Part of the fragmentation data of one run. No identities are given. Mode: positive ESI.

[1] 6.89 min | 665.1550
strong (>30%): 469.080 207.065 265.107
medium (5-30%): 413.123 470.084 149.023 355.081 450.108 411.041 617.095

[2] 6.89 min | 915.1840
strong (>30%): 485.052 897.169
medium (5-30%): 915.184 898.172 839.125 427.010 413.122 486.060 487.057 840.124

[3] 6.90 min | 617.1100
strong (>30%): 469.113 425.088 237.076
medium (5-30%): 407.071 193.052 470.118 277.069 426.089
weak (<5%): 238.080 149.023

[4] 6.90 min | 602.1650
strong (>30%): 207.066 469.083 275.087 149.024
medium (5-30%): 265.106 509.139 387.119 247.054 265.117 359.093

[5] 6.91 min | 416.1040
strong (>30%): 300.052 149.026 299.044 235.044 298.047 161.037 150.027
medium (5-30%): 168.001 358.091 204.983

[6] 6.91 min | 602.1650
strong (>30%): 207.066 469.083 265.109 149.024 275.084 387.122 509.132
medium (5-30%): 247.056 411.041 208.066

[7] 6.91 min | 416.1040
strong (>30%): 300.049 161.037 149.023 206.028 299.048 168.000 235.043 298.039 132.016
medium (5-30%): 358.088

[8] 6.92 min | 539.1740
strong (>30%): 207.065 149.022 268.068 296.102 240.039 265.109
medium (5-30%): 324.135 212.007 275.087 509.131

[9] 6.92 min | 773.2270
strong (>30%): 773.234 469.080
medium (5-30%): 639.139 470.087 411.039
weak (<5%): 640.136 755.229 352.993 607.073 640.157

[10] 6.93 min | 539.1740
strong (>30%): 207.065 268.071 149.024 296.102 275.082 240.038
medium (5-30%): 265.108 509.131 212.007 247.055

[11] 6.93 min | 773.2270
strong (>30%): 773.233 469.080
medium (5-30%): 639.141 470.086 411.042
weak (<5%): 640.147 755.222 715.201 711.236 681.157

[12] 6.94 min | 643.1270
strong (>30%): 469.082 625.819 469.069
medium (5-30%): 207.069 157.056 625.332 527.301 626.279 265.105 601.202

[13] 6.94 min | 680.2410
strong (>30%): 265.108 207.065 157.049
medium (5-30%): 215.089 149.024 215.100 439.152 175.059 233.110 439.174

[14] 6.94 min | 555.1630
strong (>30%): 207.067 149.023 497.145 265.108 469.082 411.039 291.091 309.133 352.999 349.137

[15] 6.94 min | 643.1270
strong (>30%): 469.088 207.065
medium (5-30%): 469.069 542.696 625.340 481.277 305.102 626.265 483.722 571.936

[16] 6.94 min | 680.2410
strong (>30%): 265.108 207.065 215.094 157.050
medium (5-30%): 149.025 233.101 266.120 439.159 208.067 233.115

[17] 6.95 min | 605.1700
strong (>30%): 413.123
medium (5-30%): 355.081 207.063 414.127 207.075 149.025 265.103 265.117 605.179 297.042

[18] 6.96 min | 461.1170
strong (>30%): 247.097 189.056
medium (5-30%): 248.108 207.066 248.094 149.024
weak (<5%): 238.148 357.089 215.061 180.102

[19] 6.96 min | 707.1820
strong (>30%): 707.191
weak (<5%): 121.024 121.030 265.105 631.138 133.087 475.086 327.086 149.019 266.113

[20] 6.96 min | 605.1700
strong (>30%): 413.123 207.067
medium (5-30%): 414.129 265.109 149.025 355.090 189.059 355.075 208.071 247.098

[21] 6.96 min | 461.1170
strong (>30%): 247.096
medium (5-30%): 189.055 248.101 207.063
weak (<5%): 149.024 215.056 229.050 189.069 214.168 265.105

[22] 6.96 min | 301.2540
strong (>30%): 240.233
medium (5-30%): 241.235 240.247 174.061 110.060 146.063 182.105 204.114 255.166 109.105

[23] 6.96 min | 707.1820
strong (>30%): 327.084 511.165 559.185 265.098 265.113 219.039 631.155 121.026 625.277 631.128

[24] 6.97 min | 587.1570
strong (>30%): 413.124 207.066 355.081 149.024
medium (5-30%): 189.055 157.052 247.102 414.127 265.109 189.064

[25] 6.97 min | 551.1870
strong (>30%): 229.048
medium (5-30%): 207.067 149.025 230.051 171.004 323.152
weak (<5%): 411.037

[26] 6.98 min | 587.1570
strong (>30%): 207.067 413.123 355.083 149.024
medium (5-30%): 247.099 189.055 414.131 265.109 297.036 157.053

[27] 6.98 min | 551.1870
strong (>30%): 229.047
medium (5-30%): 207.067 149.025 230.049
weak (<5%): 171.007 208.070 230.063 229.071

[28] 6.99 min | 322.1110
strong (>30%): 291.104
medium (5-30%): 240.153 149.024 275.161 304.144 204.979 213.138 189.056 203.124 235.109

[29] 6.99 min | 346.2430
strong (>30%): 264.206
medium (5-30%): 182.134 182.122 265.208 332.214 100.049 216.063 201.134 305.199
weak (<5%): 152.075

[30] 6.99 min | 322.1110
strong (>30%): 240.151 291.102 204.981 109.105 135.089
medium (5-30%): 261.111 150.028 189.063 221.072 241.200

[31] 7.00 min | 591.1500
strong (>30%): 385.090 363.107 363.120 179.037 179.029
medium (5-30%): 435.125 385.116 229.046 453.186 229.076

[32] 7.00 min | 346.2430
strong (>30%): 264.207 182.129
medium (5-30%): 265.214 306.168 305.171 265.204 306.181 265.098 132.062 107.087

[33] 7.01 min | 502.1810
strong (>30%): 331.118 403.101
medium (5-30%): 404.112 332.115 207.066 210.222 214.128 461.153
weak (<5%): 305.094 288.159

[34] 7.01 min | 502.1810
strong (>30%): 403.100 331.117
medium (5-30%): 404.100 332.128 332.112 149.025 201.202 482.340 207.066 111.081

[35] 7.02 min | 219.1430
strong (>30%): 203.144 133.102
medium (5-30%): 121.103 105.071 161.133 91.055 119.089 187.108 117.070 119.081

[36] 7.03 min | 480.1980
strong (>30%): 207.066 265.111 207.075 180.100 99.046 189.056 98.026
medium (5-30%): 256.157 265.100 149.023

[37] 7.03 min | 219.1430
strong (>30%): 203.144
medium (5-30%): 119.086 133.107 161.132 121.099 133.100 204.144 91.053 187.110 175.154

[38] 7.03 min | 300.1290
strong (>30%): 172.078 172.084
medium (5-30%): 173.077 254.158 282.144 240.236 255.120 105.036 203.057 226.082

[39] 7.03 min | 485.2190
strong (>30%): 207.065 121.065 133.087 149.024
medium (5-30%): 144.077 413.223 177.109 463.758 352.176 165.095

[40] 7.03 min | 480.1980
strong (>30%): 265.107 180.103 207.068 256.155 463.286 249.111
medium (5-30%): 419.190 462.211 286.142 207.060

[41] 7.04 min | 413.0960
strong (>30%): 297.040 149.024 189.055
medium (5-30%): 355.084 207.068 298.045
weak (<5%): 356.083 150.026 190.063

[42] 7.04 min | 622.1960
strong (>30%): 413.123 207.065
medium (5-30%): 265.107 414.124 355.083
weak (<5%): 157.050 587.170 149.022 587.190 215.094

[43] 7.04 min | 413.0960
strong (>30%): 297.039 149.024 189.055
medium (5-30%): 355.082 298.043 207.065
weak (<5%): 121.027 150.028 190.060 356.091

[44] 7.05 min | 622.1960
strong (>30%): 413.123 207.066
medium (5-30%): 265.108 414.128 355.080 587.179 149.025 208.071
weak (<5%): 157.053 215.094

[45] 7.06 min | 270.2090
strong (>30%): 116.072
medium (5-30%): 74.061 227.166 240.175 212.141 117.075 100.113 184.111 198.121 135.117

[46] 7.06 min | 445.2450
strong (>30%): 240.232 206.045
medium (5-30%): 307.272 241.237
weak (<5%): 308.275 207.048

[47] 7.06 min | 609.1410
strong (>30%): 265.107 403.101 207.066
medium (5-30%): 461.148 149.023 453.111 230.054 385.087 305.096 593.237

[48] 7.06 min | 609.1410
strong (>30%): 207.066 403.104 265.116 265.104 266.122 239.139 462.158 240.234 149.025
medium (5-30%): 397.322

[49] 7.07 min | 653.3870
strong (>30%): 240.232
medium (5-30%): 599.234 644.293 241.235 285.290 442.261
weak (<5%): 600.239 442.761 645.297

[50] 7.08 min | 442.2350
strong (>30%): 240.232
medium (5-30%): 285.291 241.236 360.010
weak (<5%): 286.296 222.011

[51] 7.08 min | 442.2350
strong (>30%): 240.232
medium (5-30%): 285.291 241.236
weak (<5%): 360.009 323.236

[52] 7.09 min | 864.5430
strong (>30%): 864.544
medium (5-30%): 653.402 653.904 240.233 654.396
weak (<5%): 445.275 654.902 599.231 654.424 423.285

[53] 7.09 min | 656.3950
strong (>30%): 445.271
medium (5-30%): 446.273 206.046 240.231
weak (<5%): 307.274 656.404 447.273 447.259 207.066 240.244

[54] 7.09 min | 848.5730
strong (>30%): 848.572 423.292 425.298 424.290
medium (5-30%): 425.282 426.285 240.234 241.236 424.312 219.185

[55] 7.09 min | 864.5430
strong (>30%): 864.541
medium (5-30%): 653.405 653.428 240.238 654.389 653.383 709.233 654.415 423.294 653.892

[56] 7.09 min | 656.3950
strong (>30%): 445.271
medium (5-30%): 206.050 442.261 446.275 206.040 656.399 241.233 652.614 433.170 364.081

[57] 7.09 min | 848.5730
strong (>30%): 848.565 424.292 426.305 446.273 240.237 787.356
medium (5-30%): 445.269 425.290 818.323 337.161

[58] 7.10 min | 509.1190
strong (>30%): 265.107 263.092 149.024
medium (5-30%): 207.066 205.050 266.111 285.073 245.043 287.092
weak (<5%): 189.057

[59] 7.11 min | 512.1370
strong (>30%): 265.110 266.113 364.145 207.063
medium (5-30%): 208.071 229.054 363.135 149.028 305.100 393.161

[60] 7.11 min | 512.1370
strong (>30%): 266.109 265.106 364.149
medium (5-30%): 207.064 454.119 266.124 207.074 149.019 363.148 265.124

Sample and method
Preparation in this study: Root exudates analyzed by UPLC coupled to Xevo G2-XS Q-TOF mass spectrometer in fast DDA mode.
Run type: pooled QC
Title: CoverCrop RootExudates LCMS/MS DDA
MassIVE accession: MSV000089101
